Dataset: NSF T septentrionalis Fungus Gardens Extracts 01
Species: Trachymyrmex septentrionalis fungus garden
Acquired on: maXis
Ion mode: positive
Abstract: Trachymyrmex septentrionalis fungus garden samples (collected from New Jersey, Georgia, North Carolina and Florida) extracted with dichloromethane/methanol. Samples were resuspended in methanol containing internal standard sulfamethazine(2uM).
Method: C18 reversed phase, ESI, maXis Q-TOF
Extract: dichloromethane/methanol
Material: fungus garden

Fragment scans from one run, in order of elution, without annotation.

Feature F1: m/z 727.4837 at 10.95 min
strong (>30%): 727.4809
medium (5-30%): 535.4843 589.5270 706.4995 725.4752
weak (<5%): 195.0099 259.2371 319.1948 327.1826 389.0858 443.3055 563.5107 564.5114 580.3510 581.3804 585.5000 586.4849 605.5293 683.4592 684.4622 707.5064 708.5168

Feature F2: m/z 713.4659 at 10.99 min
strong (>30%): 713.4645
medium (5-30%): 551.5063 577.5164 711.4296
weak (<5%): 183.0805 189.1610 239.2333 318.2439 319.1462 325.0287 346.2137 397.3401 405.1296 545.3719 573.5002 574.4846 580.3587 591.5427 592.5909 595.5696 603.3784 697.4870

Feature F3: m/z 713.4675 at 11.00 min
strong (>30%): 713.4624
medium (5-30%): 205.1957 225.0856 280.2649 551.5168 552.5060 573.4806 574.4929 577.5159 613.5076 671.4703 710.5641 711.7497
weak (<5%): 239.2446 283.2611 297.2626 308.0807 311.2663 348.3100 593.5486 601.5159 711.4892

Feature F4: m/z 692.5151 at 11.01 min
strong (>30%): 551.5048 579.3824 689.4984 690.5060 692.5132
medium (5-30%): 310.2446 327.0738 328.0754 453.2179 467.2665 549.4811 550.4892 552.5009 554.5217 565.3442 575.4929 576.5098 577.3677 578.3591 580.3816 581.3948 689.5660

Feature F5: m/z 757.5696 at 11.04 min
strong (>30%): 195.0091 757.5728
medium (5-30%): 184.0778 197.0819 200.0935 205.1995 423.3859 431.2605 432.2396 435.1907 467.3441 469.3657 475.1779 482.3923 489.4303 561.4858 563.5001 585.4745 679.4609 713.4547 725.5831 755.6099

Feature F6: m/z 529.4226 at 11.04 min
strong (>30%): 529.4228
medium (5-30%): 201.9595 233.2281 305.1693 325.0084 333.0604 390.0954 411.1550 441.4502 479.4247 497.5013 501.2763 527.2778 527.4298
weak (<5%): 201.0917 415.4342 526.5351

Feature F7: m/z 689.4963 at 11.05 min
strong (>30%): 689.4966
medium (5-30%): 223.0635 241.0690 439.2018 453.2171 465.2435 551.5073 577.3664 579.3811 687.4803 687.5654
weak (<5%): 222.0435 239.0538 296.1169 396.3143 409.2250 505.3254 549.4865 565.3342 580.3863 660.4421 686.4296

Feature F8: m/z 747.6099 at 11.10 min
strong (>30%): 747.6100
medium (5-30%): 603.5361 604.5383
weak (<5%): 177.1609 195.0038 201.0352 265.2496 266.2589 309.2960 313.2744 339.2901 438.3960 549.4862 565.3492 579.3517 605.5433 681.6153 705.5029 706.5012 717.5539 744.7442 745.5972

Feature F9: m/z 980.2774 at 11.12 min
strong (>30%): 239.0973 281.0522 299.0670 355.0680 415.0381 429.0897
medium (5-30%): 221.0865 225.0444 241.0891 295.1006 301.0611 341.0163 356.0755 357.0684 359.0270 360.0320 361.0275 369.1286 416.0330 430.0863 503.1066 977.7485

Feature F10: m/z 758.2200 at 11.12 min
strong (>30%): 239.0941 281.0513 299.0598 355.0675 359.0314 415.0338 429.0901
medium (5-30%): 195.0041 221.0851 223.0698 225.0453 300.0618 302.0525 313.1180 341.0207 342.0143 344.9731 360.0301 361.0295 416.0360 431.0880 507.1007

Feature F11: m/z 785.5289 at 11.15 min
strong (>30%): 195.0050 591.5272 727.4854 728.4924 785.5370
medium (5-30%): 176.9915 186.0112 191.1811 227.1004 237.2173 281.2700 289.2395 333.1698 441.2321 580.3555 589.5224 592.5269 705.4943 729.4722 774.1833 782.5982 783.5381

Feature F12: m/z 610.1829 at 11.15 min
strong (>30%): 239.0958 285.0096 299.0622 355.0708 356.0717
medium (5-30%): 221.0824 240.0972 241.0909 267.0000 268.9778 281.0509 282.0536 286.0106 300.0636 326.9673 344.9749 357.0697 373.0800 400.9823 415.0377 418.9955 419.9900
